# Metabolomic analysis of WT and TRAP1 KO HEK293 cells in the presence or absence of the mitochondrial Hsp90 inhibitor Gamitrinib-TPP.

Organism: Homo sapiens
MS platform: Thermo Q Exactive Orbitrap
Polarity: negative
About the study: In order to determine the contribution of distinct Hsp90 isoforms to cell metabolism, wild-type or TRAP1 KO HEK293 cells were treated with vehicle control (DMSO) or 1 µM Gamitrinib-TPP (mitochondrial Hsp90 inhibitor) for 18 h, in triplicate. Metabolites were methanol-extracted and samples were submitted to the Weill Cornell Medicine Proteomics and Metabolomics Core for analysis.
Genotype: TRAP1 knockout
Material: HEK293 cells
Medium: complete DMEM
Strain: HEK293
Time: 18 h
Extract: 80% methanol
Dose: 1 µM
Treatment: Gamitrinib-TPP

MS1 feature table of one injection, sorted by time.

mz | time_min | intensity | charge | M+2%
141.023 | 16.86 | 3.6e4 | - | -
310.957 | 16.86 | 2.6e4 | - | -
214.969 | 16.88 | 3.3e4 | - | -
128.018 | 16.91 | 5.5e4 | - | -
205.072 | 16.91 | 2.8e4 | - | -
154.948 | 16.93 | 3.5e5 | - | -
174.102 | 16.93 | 4.5e4 | - | -
173.046 | 16.95 | 3.2e4 | - | -
419.114 | 16.95 | 3.2e4 | - | -
159.030 | 16.95 | 2.8e4 | - | -
164.036 | 16.95 | 2.8e4 | - | -
209.081 | 16.95 | 2.8e4 | - | -
255.108 | 16.97 | 3.6e5 | 1 | -
293.064 | 16.97 | 1.3e5 | - | -
233.924 | 16.97 | 8.0e4 | - | -
375.067 | 16.97 | 6.5e4 | - | -
277.090 | 16.97 | 3.3e4 | - | -
413.023 | 16.97 | 2.6e4 | - | -
154.948 | 16.99 | 3.3e5 | - | -
302.001 | 16.99 | 4.1e4 | - | -
411.090 | 16.99 | 2.4e4 | - | -
232.903 | 16.99 | 2.4e4 | - | -
131.083 | 17.01 | 2.1e5 | - | -
271.082 | 17.01 | 1.2e5 | - | -
231.063 | 17.01 | 3.1e4 | - | -
343.064 | 17.01 | 2.8e4 | - | -
337.111 | 17.03 | 8.7e4 | - | -
151.051 | 17.03 | 4.2e4 | - | -
174.962 | 17.06 | 7.9e4 | - | -
391.041 | 17.06 | 3.8e4 | - | -
408.902 | 17.08 | 3.2e4 | - | -
149.061 | 17.08 | 2.9e4 | - | -
396.866 | 17.08 | 2.6e4 | - | -
347.070 | 17.12 | 4.9e4 | - | -
209.009 | 17.12 | 3.2e4 | - | -
114.934 | 17.16 | 8.9e4 | - | -
428.838 | 17.16 | 5.1e4 | - | -
76.970 | 17.16 | 3.5e4 | - | -
352.860 | 17.16 | 3.5e4 | - | -
474.843 | 17.16 | 2.8e4 | - | -
274.888 | 17.16 | 2.8e4 | - | -
90.011 | 17.16 | 2.5e4 | - | -
176.895 | 17.16 | 2.4e4 | - | -
192.912 | 17.19 | 3.6e5 | - | -
141.012 | 17.19 | 4.2e4 | - | -
196.904 | 17.21 | 3.0e5 | - | -
134.895 | 17.21 | 4.6e4 | - | -
350.861 | 17.23 | 2.4e5 | - | -
194.915 | 17.23 | 4.8e4 | - | -
141.023 | 17.23 | 3.6e4 | - | -
342.979 | 17.23 | 3.1e4 | - | -
122.033 | 17.25 | 2.5e4 | - | -
117.929 | 17.27 | 2.1e5 | - | -
118.927 | 17.27 | 5.1e4 | - | -
274.881 | 17.30 | 1.2e5 | - | -
216.854 | 17.30 | 4.0e4 | - | -
197.895 | 17.30 | 3.7e4 | - | -
521.983 | 17.30 | 2.6e4 | - | -
128.933 | 17.32 | 4.2e4 | - | -
356.898 | 17.34 | 3.3e4 | - | -
352.849 | 17.34 | 2.7e4 | - | -
291.028 | 17.36 | 5.4e4 | - | -
273.883 | 17.38 | 3.0e5 | - | -
274.873 | 17.38 | 1.0e5 | - | -
270.889 | 17.38 | 7.1e4 | - | -
351.861 | 17.38 | 6.6e4 | - | -
284.041 | 17.41 | 3.9e4 | - | -
141.011 | 17.41 | 3.9e4 | - | -
104.035 | 17.41 | 3.8e4 | - | -
131.986 | 17.41 | 3.4e4 | - | -
240.052 | 17.43 | 3.4e5 | 1 | -
419.988 | 17.43 | 2.2e5 | 1 | -
424.036 | 17.43 | 1.3e5 | 1 | -
462.004 | 17.43 | 1.2e5 | - | -
483.986 | 17.43 | 1.2e5 | - | -
440.022 | 17.43 | 1.1e5 | - | -
418.040 | 17.43 | 6.7e4 | - | -
80.018 | 17.43 | 5.4e4 | - | -
216.052 | 17.43 | 4.8e4 | - | -
505.967 | 17.43 | 2.9e4 | - | -
468.011 | 17.43 | 2.8e4 | - | -
364.027 | 17.45 | 1.3e5 | - | -
358.019 | 17.45 | 7.1e4 | - | -
641.138 | 17.45 | 6.1e4 | - | -
424.049 | 17.45 | 5.3e4 | - | -
172.062 | 17.45 | 5.1e4 | - | -
446.030 | 17.45 | 4.5e4 | - | -
158.989 | 17.45 | 3.3e4 | - | -
196.062 | 17.45 | 3.3e4 | - | -
380.001 | 17.45 | 3.0e4 | - | -
140.047 | 17.45 | 2.7e4 | - | -
502.014 | 17.47 | 1.3e5 | - | -
320.043 | 17.47 | 7.7e4 | - | -
320.047 | 17.47 | 6.4e4 | - | -
386.009 | 17.47 | 5.1e4 | - | -
380.030 | 17.47 | 4.4e4 | - | -
185.155 | 17.47 | 2.5e4 | - | -
110.025 | 17.49 | 1.5e5 | - | -
408.891 | 17.49 | 5.9e4 | - | -
423.040 | 17.49 | 3.7e4 | - | -
